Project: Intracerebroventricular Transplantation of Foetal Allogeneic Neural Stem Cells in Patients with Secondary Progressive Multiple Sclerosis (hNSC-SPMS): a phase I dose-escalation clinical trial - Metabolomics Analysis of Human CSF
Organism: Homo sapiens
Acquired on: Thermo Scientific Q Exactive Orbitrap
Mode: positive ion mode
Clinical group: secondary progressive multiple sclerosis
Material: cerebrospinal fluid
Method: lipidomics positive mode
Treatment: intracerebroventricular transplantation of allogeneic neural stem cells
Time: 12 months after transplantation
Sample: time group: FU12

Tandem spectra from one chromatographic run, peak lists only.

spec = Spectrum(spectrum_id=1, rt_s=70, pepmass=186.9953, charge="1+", peak_list=[(104.9927,100),(145.0976,14),(163.8181,9),(79.9597,8),(56.9574,7),(69.9002,7)])

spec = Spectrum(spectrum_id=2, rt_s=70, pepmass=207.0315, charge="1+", peak_list=[(143.0364,100),(161.0462,39),(165.1144,33),(103.9160,29),(64.9264,26)])

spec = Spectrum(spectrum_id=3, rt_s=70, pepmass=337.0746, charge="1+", peak_list=[(337.0746,100),(214.0663,2),(106.9272,2),(99.0796,2)])

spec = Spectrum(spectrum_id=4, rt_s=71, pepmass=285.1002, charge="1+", peak_list=[(225.0426,100),(227.0403,91),(225.0617,47),(227.0212,15),(229.0199,9),(226.0436,8),(229.0005,4)])

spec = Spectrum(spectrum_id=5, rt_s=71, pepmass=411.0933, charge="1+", peak_list=[(411.0936,100),(247.0040,2),(152.4276,1),(150.6581,1),(74.3706,1),(67.9145,1),(56.6759,1),(64.2306,1)])

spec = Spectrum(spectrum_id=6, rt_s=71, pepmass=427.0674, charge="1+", peak_list=[(352.8598,100),(377.2783,99),(126.8496,95),(133.0862,88)])

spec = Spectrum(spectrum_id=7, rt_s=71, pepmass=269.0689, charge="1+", peak_list=[(104.9927,100),(227.0219,82),(229.0015,31),(167.0555,25),(227.0412,16),(247.0124,13),(209.1024,11),(186.9952,9),(57.0165,8),(142.0698,8),(198.1126,7),(66.9952,7)])

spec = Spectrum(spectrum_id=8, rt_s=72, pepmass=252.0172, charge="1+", peak_list=[(168.0555,100),(167.0552,56),(229.0010,41),(210.1046,31),(247.0115,31),(150.0455,16),(229.0207,11),(230.9996,8),(180.0597,8),(209.1031,8),(115.9139,7),(149.0444,6),(94.9527,6)])

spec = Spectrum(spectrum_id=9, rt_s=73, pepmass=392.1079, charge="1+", peak_list=[(91.0581,100),(302.0590,72),(227.0407,53),(224.0634,52),(226.0622,50),(226.0422,45),(167.0554,44),(301.0590,42),(225.0619,37),(345.9751,30),(343.9991,30),(150.0266,29),(223.0644,28),(169.0533,26),(228.0412,26),(300.0616,24),(73.0476,24),(225.0427,24),(273.8231,22),(182.2252,22),(104.9863,22),(107.9678,21),(52.0298,18)])

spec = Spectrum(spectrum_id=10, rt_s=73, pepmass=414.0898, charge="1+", peak_list=[(414.0914,100),(91.0580,20),(70.0298,11),(139.9754,10),(160.1979,9),(172.8887,9)])

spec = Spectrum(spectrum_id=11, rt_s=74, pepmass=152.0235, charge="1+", peak_list=[(135.4647,100),(92.2678,100)])

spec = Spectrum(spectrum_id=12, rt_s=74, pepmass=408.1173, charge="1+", peak_list=[(91.0579,100),(359.0273,64),(344.9747,28),(342.9969,20),(73.0476,17),(324.9886,8),(267.7336,7),(341.0131,7),(277.3345,7),(166.8504,6),(58.0096,5)])

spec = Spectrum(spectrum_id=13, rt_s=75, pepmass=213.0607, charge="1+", peak_list=[(171.0314,100),(171.0138,52),(137.7515,36),(153.5280,35),(117.8206,30),(61.2309,29),(132.3656,28),(50.3186,26)])

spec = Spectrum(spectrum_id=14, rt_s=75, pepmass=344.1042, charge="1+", peak_list=[(302.0589,100),(301.0575,22),(89.0590,14),(51.7796,12),(89.6946,11),(60.1870,11),(70.3546,11),(137.4621,11),(50.3418,11)])

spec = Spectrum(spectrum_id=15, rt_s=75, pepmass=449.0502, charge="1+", peak_list=[(190.0871,100),(200.8256,93),(282.8597,89),(111.9903,86),(56.9588,83)])

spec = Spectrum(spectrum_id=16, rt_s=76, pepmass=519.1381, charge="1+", peak_list=[(299.0614,100),(273.8411,76),(91.0578,69),(167.0554,56),(359.0306,56),(409.3279,55)])

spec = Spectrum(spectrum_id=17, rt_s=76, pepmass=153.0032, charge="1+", peak_list=[(72.0816,100),(110.9435,83),(130.8719,83),(107.0860,81),(67.0369,80),(79.0616,78),(61.9808,76)])

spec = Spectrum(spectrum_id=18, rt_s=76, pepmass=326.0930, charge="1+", peak_list=[(261.0314,100),(257.1101,29),(229.7277,24),(100.7031,22),(57.1152,20),(84.6276,19),(59.6807,19),(80.1365,19),(57.4945,17),(57.5844,16),(57.9112,16)])

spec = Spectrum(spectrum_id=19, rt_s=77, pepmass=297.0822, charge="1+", peak_list=[(283.0302,100),(281.0508,31),(91.0580,25),(266.9988,18),(225.0428,12),(73.0476,11),(265.0203,7)])

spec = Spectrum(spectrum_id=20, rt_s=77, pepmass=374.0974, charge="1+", peak_list=[(91.0581,100),(288.0081,44),(287.0067,31),(93.0549,28),(358.0697,25),(286.0094,22),(92.0573,21),(73.0477,16),(229.7742,14),(302.0620,12),(250.9924,11),(131.8747,11),(56.9546,10),(120.9816,10),(156.9881,10),(161.1353,10)])

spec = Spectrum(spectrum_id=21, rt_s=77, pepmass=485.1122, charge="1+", peak_list=[(136.1414,100),(254.4046,92),(401.2439,90),(391.7939,85),(126.5272,84),(89.3120,77),(60.1150,73),(52.1456,68)])

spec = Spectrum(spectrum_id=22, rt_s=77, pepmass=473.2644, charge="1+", peak_list=[(59.0612,100),(167.1608,44),(386.2924,43),(431.0953,43),(173.1432,40),(161.0033,34),(59.9747,29)])

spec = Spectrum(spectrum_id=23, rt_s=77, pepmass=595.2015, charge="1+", peak_list=[(59.0612,100),(476.8544,78),(92.1558,75),(105.5336,66),(69.8643,57),(55.4868,54)])

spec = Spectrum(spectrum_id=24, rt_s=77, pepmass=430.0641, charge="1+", peak_list=[(359.0295,100),(190.8188,100),(352.1234,99),(169.1675,96),(107.1304,89)])

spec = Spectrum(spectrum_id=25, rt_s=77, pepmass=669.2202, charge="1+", peak_list=[(553.4626,100),(59.0613,98),(351.0070,94),(239.7302,89),(379.2394,85),(100.8700,84),(309.7748,80),(51.9602,67)])

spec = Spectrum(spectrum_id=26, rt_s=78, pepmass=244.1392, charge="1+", peak_list=[(119.0191,100),(161.0658,76),(137.0295,70),(179.0764,69),(142.0350,54),(160.0455,25),(101.0089,8)])

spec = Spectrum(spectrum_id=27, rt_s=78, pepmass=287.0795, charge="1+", peak_list=[(227.0207,100),(229.0005,31),(227.0411,26),(213.0637,22),(186.0166,20),(62.9827,18),(51.9050,16)])

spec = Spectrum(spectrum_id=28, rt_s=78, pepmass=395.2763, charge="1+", peak_list=[(395.2741,100),(210.1191,24),(321.2306,20),(91.0701,16)])

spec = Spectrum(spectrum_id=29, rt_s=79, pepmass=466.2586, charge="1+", peak_list=[(191.1074,100),(353.0809,73),(385.5110,68),(149.6689,67),(164.7207,63),(203.5455,61),(84.3399,61),(82.8293,57),(57.2716,56),(58.3237,52),(64.2973,51),(59.1300,47),(58.0578,47)])

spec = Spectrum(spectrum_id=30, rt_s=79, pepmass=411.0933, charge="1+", peak_list=[(411.0934,100),(78.5125,2),(60.4928,2),(106.2504,2),(72.4305,2),(56.7118,2),(51.7199,1),(54.8858,1),(50.4695,1)])
